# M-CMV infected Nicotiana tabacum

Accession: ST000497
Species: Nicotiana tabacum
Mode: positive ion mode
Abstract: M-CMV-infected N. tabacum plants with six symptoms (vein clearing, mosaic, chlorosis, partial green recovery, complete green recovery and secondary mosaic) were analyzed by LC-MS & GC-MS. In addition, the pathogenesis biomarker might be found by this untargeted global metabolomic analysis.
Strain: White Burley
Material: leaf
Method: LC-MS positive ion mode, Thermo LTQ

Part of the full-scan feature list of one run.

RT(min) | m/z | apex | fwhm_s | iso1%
3.60 | 203.1 | 3.7e6 | 2 | -
3.60 | 182.2 | 1.3e6 | 2 | 15
3.60 | 204.1 | 9.8e5 | 2 | 17
3.60 | 383.0 | 3.3e5 | 2 | -
3.60 | 179.2 | 1.8e5 | 3 | -
3.60 | 384.1 | 1.7e5 | 2 | 35
3.60 | 517.5 | 8.0e4 | 2 | -
3.60 | 198.0 | 1.9e7 | 2 | -
3.60 | 180.2 | 1.7e6 | 2 | -
3.60 | 377.8 | 1.6e5 | 2 | -
3.61 | 135.1 | 3.9e5 | 4 | -
3.61 | 202.2 | 3.2e5 | 2 | -
3.61 | 196.3 | 2.2e5 | 2 | -
3.61 | 136.1 | 1.0e5 | 5 | -
3.61 | 382.3 | 9.9e4 | 2 | -
3.62 | 262.3 | 2.6e5 | 2 | 19
3.62 | 151.1 | 1.4e5 | 5 | -
3.62 | 487.4 | 9.2e4 | 2 | 20
3.64 | 700.2 | 1.9e5 | 2 | 34
3.67 | 450.0 | 2.2e5 | 2 | 28
3.67 | 455.4 | 1.9e5 | 2 | 26
3.67 | 448.2 | 1.2e5 | 2 | -
3.67 | 415.2 | 1.0e5 | 2 | 27
3.67 | 449.4 | 9.2e4 | 4 | -
3.67 | 322.2 | 8.8e4 | 2 | -
3.67 | 453.4 | 7.6e4 | 2 | 38
3.67 | 839.4 | 1.5e5 | 2 | 51
3.68 | 411.4 | 9.2e4 | 2 | 28
3.68 | 406.1 | 7.0e4 | 2 | 26
3.69 | 823.4 | 4.0e5 | 2 | 49
3.69 | 845.5 | 1.0e5 | 2 | 42
3.70 | 434.2 | 3.0e5 | 2 | 25
3.70 | 439.4 | 1.4e5 | 2 | 24
3.70 | 686.3 | 7.1e4 | 2 | 50
3.73 | 468.2 | 7.0e4 | 2 | 25
3.75 | 393.3 | 4.5e5 | 2 | 20
3.75 | 763.1 | 2.8e5 | 2 | 41
3.75 | 371.2 | 1.2e6 | 2 | 18
3.75 | 209.1 | 2.2e5 | 2 | 16
3.75 | 522.4 | 1.6e5 | 2 | -
3.75 | 523.4 | 1.3e5 | 2 | 45
3.75 | 387.9 | 1.3e5 | 3 | -
3.77 | 280.2 | 3.3e5 | 2 | 14
3.77 | 285.3 | 1.7e5 | 3 | 16
3.77 | 839.3 | 2.0e5 | 2 | 41
3.82 | 316.1 | 1.3e5 | 2 | 22
3.82 | 321.2 | 7.7e4 | 2 | 22
3.83 | 501.2 | 2.1e5 | 2 | 31
3.83 | 151.1 | 1.9e5 | 2 | -
3.83 | 541.4 | 1.8e5 | 2 | 28
3.83 | 518.2 | 1.1e5 | 2 | 28
3.83 | 150.0 | 5.2e5 | 2 | -
3.83 | 534.1 | 2.3e5 | 2 | 30
3.84 | 180.1 | 2.3e5 | 2 | -
3.84 | 371.2 | 1.2e5 | 2 | 22
3.84 | 536.2 | 1.2e5 | 4 | 46
3.84 | 539.4 | 7.3e4 | 3 | 35
3.86 | 254.1 | 1.7e5 | 2 | 14
3.86 | 319.1 | 1.0e5 | 2 | 24
3.88 | 388.0 | 2.0e5 | 2 | 36
3.88 | 393.4 | 1.8e5 | 2 | 25
3.88 | 209.1 | 7.2e4 | 2 | -
3.88 | 492.2 | 1.5e5 | 2 | 25
3.88 | 666.2 | 1.3e5 | 2 | 32
3.89 | 821.3 | 2.6e5 | 2 | 45
3.89 | 823.2 | 9.8e4 | 2 | 45
3.91 | 457.2 | 1.6e6 | 2 | 23
3.91 | 473.9 | 6.5e5 | 2 | 14
3.91 | 479.4 | 5.8e5 | 2 | 24
3.91 | 935.0 | 1.6e5 | 2 | -
3.91 | 929.8 | 1.4e5 | 2 | 39
3.91 | 373.2 | 4.4e5 | 2 | 21
3.91 | 851.0 | 1.1e5 | 2 | 33
3.91 | 767.2 | 8.1e4 | 1 | 42
3.92 | 395.3 | 2.3e5 | 2 | 20
3.92 | 194.2 | 1.4e5 | 2 | -
3.93 | 171.2 | 1.7e5 | 2 | -
3.93 | 228.0 | 8.0e4 | 2 | 17
3.94 | 319.1 | 1.2e5 | 2 | 19
3.96 | 206.1 | 1.0e6 | 2 | 11
3.96 | 211.1 | 3.1e5 | 2 | 12
3.97 | 189.0 | 1.1e5 | 2 | -
4.00 | 301.3 | 2.0e5 | 2 | -
4.00 | 324.3 | 1.5e5 | 2 | -
4.00 | 300.2 | 1.1e5 | 2 | -
4.00 | 302.3 | 1.1e5 | 2 | -
4.00 | 325.3 | 8.4e4 | 2 | 32
4.00 | 319.1 | 8.2e4 | 2 | -
4.00 | 626.2 | 7.8e4 | 2 | 49
4.00 | 457.2 | 7.4e4 | 2 | 36
4.01 | 190.1 | 2.9e5 | 3 | 11
4.01 | 172.2 | 2.2e5 | 3 | -
4.01 | 222.0 | 2.0e5 | 2 | 16
4.01 | 195.1 | 1.6e5 | 2 | -
4.01 | 204.1 | 1.1e5 | 4 | -
4.02 | 227.2 | 1.8e5 | 3 | 15
4.02 | 173.1 | 1.2e5 | 3 | 18
4.02 | 413.4 | 7.2e4 | 2 | 29
4.03 | 282.2 | 8.2e4 | 2 | 18
4.03 | 95.5 | 7.4e4 | 4 | -
